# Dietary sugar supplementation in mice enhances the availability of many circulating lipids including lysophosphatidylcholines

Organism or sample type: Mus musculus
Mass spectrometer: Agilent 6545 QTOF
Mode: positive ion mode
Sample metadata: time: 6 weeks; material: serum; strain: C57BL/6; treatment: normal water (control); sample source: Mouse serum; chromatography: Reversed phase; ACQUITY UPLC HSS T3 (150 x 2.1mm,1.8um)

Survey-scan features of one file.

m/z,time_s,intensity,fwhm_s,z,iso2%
864.5,709,2.9e2,3,-,-
816.6,710,1.8e3,6,1,-
880.7,710,3.3e2,4,-,-
409.3,710,5.5e2,6,-,-
472.4,710,5.4e2,6,-,-
550.9,710,3.8e2,16,-,-
458.4,711,1.8e3,5,1,-
536.4,711,4.1e2,5,-,-
388.3,711,3.9e2,5,-,-
412.9,711,3.0e2,5,-,-
792.8,712,5.5e2,6,-,-
637.5,712,2.8e2,3,-,-
716.4,712,4.1e2,6,-,-
336.3,713,1.0e3,11,1,-
615.5,713,3.6e2,7,-,-
748.8,713,3.4e2,3,-,-
483.4,716,3.6e2,3,-,-
968.8,716,2.9e2,4,-,-
748.8,717,3.5e2,15,-,-
848.5,718,3.4e2,20,-,-
772.6,718,1.4e3,7,1,-
571.4,718,3.9e2,18,-,-
593.4,719,4.1e2,15,-,-
304.3,719,3.8e2,7,-,-
723.6,720,8.3e2,6,1,-
836.8,722,4.6e2,63,-,-
858.7,724,3.4e2,18,-,-
704.5,724,4.3e2,9,-,-
760.5,724,3.6e2,34,-,-
615.5,724,3.5e2,7,-,-
582.4,725,4.2e2,5,-,-
434.8,726,3.8e2,31,-,-
1094.5,726,2.9e2,6,-,-
474.4,727,4.9e2,13,-,-
728.6,727,1.7e3,6,1,-
816.6,727,3.8e2,7,-,-
550.9,728,2.9e2,6,-,-
1012.7,728,2.8e2,7,-,-
880.7,731,2.8e2,7,-,-
458.4,731,8.6e2,6,1,-
1094.8,731,7.9e2,10,-,-
632.8,731,2.9e2,4,-,-
1094.6,732,5.4e2,5,-,-
236.9,732,3.2e2,6,-,-
876.2,732,3.2e2,4,-,-
224.9,734,4.5e2,6,-,-
484.4,734,3.5e2,29,-,-
412.9,734,3.4e2,23,-,-
1094.9,735,8.1e2,11,-,-
682.8,735,4.8e2,111,-,-
684.6,736,1.2e3,7,1,-
836.8,736,3.6e2,12,-,-
816.6,736,3.3e2,5,-,-
716.4,736,3.2e2,10,-,-
1095.4,737,4.4e2,8,-,-
848.5,738,3.6e2,15,-,-
1095.0,739,1.1e3,8,-,-
473.2,739,7.9e2,5,1,-
528.4,739,3.5e2,3,-,-
679.4,740,9.1e2,9,-,-
711.4,740,1.7e3,3,1,-
667.4,740,5.0e2,7,-,-
841.2,741,3.5e2,5,-,-
1279.6,741,3.1e2,4,-,-
1095.2,742,7.5e2,12,-,-
1258.6,742,7.2e2,4,1,-
902.6,742,5.8e2,6,-,-
750.5,742,5.4e2,7,-,-
695.4,743,1.0e3,8,1,-
680.4,743,5.9e2,7,-,-
666.4,744,2.0e3,7,-,-
565.3,744,4.9e2,7,-,-
571.4,745,2.8e2,5,-,-
290.3,746,1.4e3,8,1,-
224.9,746,5.1e2,14,-,-
640.5,747,8.8e2,7,1,-
858.7,747,3.8e2,7,-,-
660.5,747,3.4e2,7,-,-
484.4,749,3.4e2,10,-,-
728.6,749,3.1e2,10,-,-
848.5,749,3.4e2,7,-,-
704.5,750,3.0e2,6,-,-
542.4,751,5.1e2,6,-,-
660.8,751,5.5e2,36,-,-
836.8,752,4.4e2,37,-,-
462.8,752,1.1e3,236,-,-
615.5,753,3.0e2,6,-,-
728.6,757,3.0e2,2,-,-
456.8,758,3.8e2,22,-,-
286.9,758,3.3e2,11,-,-
596.5,758,9.3e2,6,1,-
385.2,758,5.4e2,8,-,-
712.5,759,8.1e2,5,-,-
642.4,760,8.4e2,5,1,-
1094.6,760,6.0e2,9,-,-
421.3,760,5.6e2,7,-,-
615.6,760,4.5e2,2,-,-
256.3,760,1.9e3,10,1,-
435.3,760,6.4e2,6,-,-
669.4,760,5.1e2,4,-,-
593.6,760,5.1e2,9,-,-
491.5,760,3.8e2,4,-,-
1095.0,761,7.1e2,9,-,-
623.6,761,7.0e2,4,1,-
430.4,761,4.5e2,7,-,-
278.2,761,3.3e2,4,-,-
202.9,761,1.3e3,21,-,-
276.3,761,6.8e2,5,-,-
615.6,761,4.8e2,2,-,-
647.4,761,4.4e2,3,-,-
473.3,761,3.2e2,2,-,-
645.6,762,1.2e3,4,1,-
329.2,762,9.1e2,4,-,-
214.9,762,5.7e2,7,-,-
356.4,762,4.6e2,6,-,-
748.8,762,4.5e2,6,-,-
968.8,762,3.4e2,6,-,-
457.3,762,3.3e2,2,-,-
640.5,762,2.9e2,8,-,-
418.9,762,1.9e3,25,-,-
284.3,762,1.4e3,8,-,-
280.3,762,1.3e3,9,-,-
236.9,762,7.0e2,6,-,-
307.3,762,5.9e2,4,-,-
610.8,762,3.8e2,3,-,-
594.8,763,1.2e3,6,-,-
412.9,763,5.5e2,9,-,-
434.8,763,5.5e2,11,-,-
946.8,763,3.8e2,7,-,-
990.7,763,3.8e2,4,-,-
621.3,763,3.0e2,2,-,-
792.8,763,8.3e2,9,-,-
408.3,763,8.1e2,8,-,-
302.2,763,6.4e2,7,-,-
654.8,763,3.6e2,3,-,-
632.8,763,3.3e2,5,-,-
671.6,764,7.9e2,3,-,-
748.8,764,3.3e2,5,-,-
391.2,764,2.8e2,4,-,-
440.9,764,1.4e3,57,-,-
641.6,764,4.2e2,2,-,-
892.5,764,3.5e2,21,-,-
638.8,765,8.4e2,26,-,-
550.9,765,4.4e2,7,-,-
716.4,765,3.5e2,9,-,-
376.3,765,1.6e3,11,-,-
649.7,765,1.3e3,4,1,-
1095.2,765,6.1e2,8,-,-
224.9,765,4.9e2,19,-,-
760.5,765,4.5e2,21,-,-
593.6,767,6.7e2,7,-,-
163.1,767,3.7e2,5,-,-
708.4,767,3.1e2,5,-,-
265.3,767,4.0e2,13,-,-
594.8,768,8.6e2,32,-,-
552.5,768,6.1e2,5,-,-
377.3,768,4.0e2,12,-,-
617.6,768,3.9e2,7,-,-
296.3,769,1.6e3,8,1,-
181.2,769,5.0e2,6,-,-
304.3,770,8.1e2,7,-,-
383.4,770,7.7e2,8,-,-
227.2,770,4.1e2,5,-,-
195.2,770,4.0e2,7,-,-
290.3,770,1.7e3,6,1,-
167.1,770,6.9e2,5,-,-
153.1,770,5.6e2,8,-,-
177.2,770,5.1e2,7,-,-
536.4,770,3.4e2,5,-,-
251.2,770,3.3e2,2,-,-
157.1,770,2.8e2,2,-,-
163.1,771,7.4e2,4,-,-
660.8,771,6.2e2,17,-,-
223.2,771,4.9e2,3,-,-
422.3,771,3.2e2,5,-,-
484.4,771,4.2e2,11,-,-
237.2,771,3.0e2,4,-,-
199.2,772,4.4e2,7,-,-
514.3,772,4.5e2,7,-,-
412.9,773,2.9e2,7,-,-
792.8,775,3.8e2,6,-,-
286.9,776,3.2e2,9,-,-
858.7,776,2.8e2,16,-,-
451.4,776,4.1e2,4,-,-
456.8,777,3.0e2,5,-,-
411.4,778,3.5e2,3,-,-
814.8,781,4.3e2,19,-,-
508.5,782,5.1e2,5,-,-
792.8,783,3.6e2,5,-,-
704.2,784,9.2e2,6,-,-
632.8,784,3.4e2,4,-,-
224.9,784,3.1e2,4,-,-
304.3,784,3.7e2,5,-,-
723.1,784,3.1e2,3,-,-
702.2,785,1.9e3,5,1,17
729.2,785,8.5e2,4,1,-
707.2,785,3.8e2,4,-,-
371.1,785,2.8e2,4,-,-
705.2,785,5.1e2,5,-,-
731.2,785,4.5e2,3,-,-
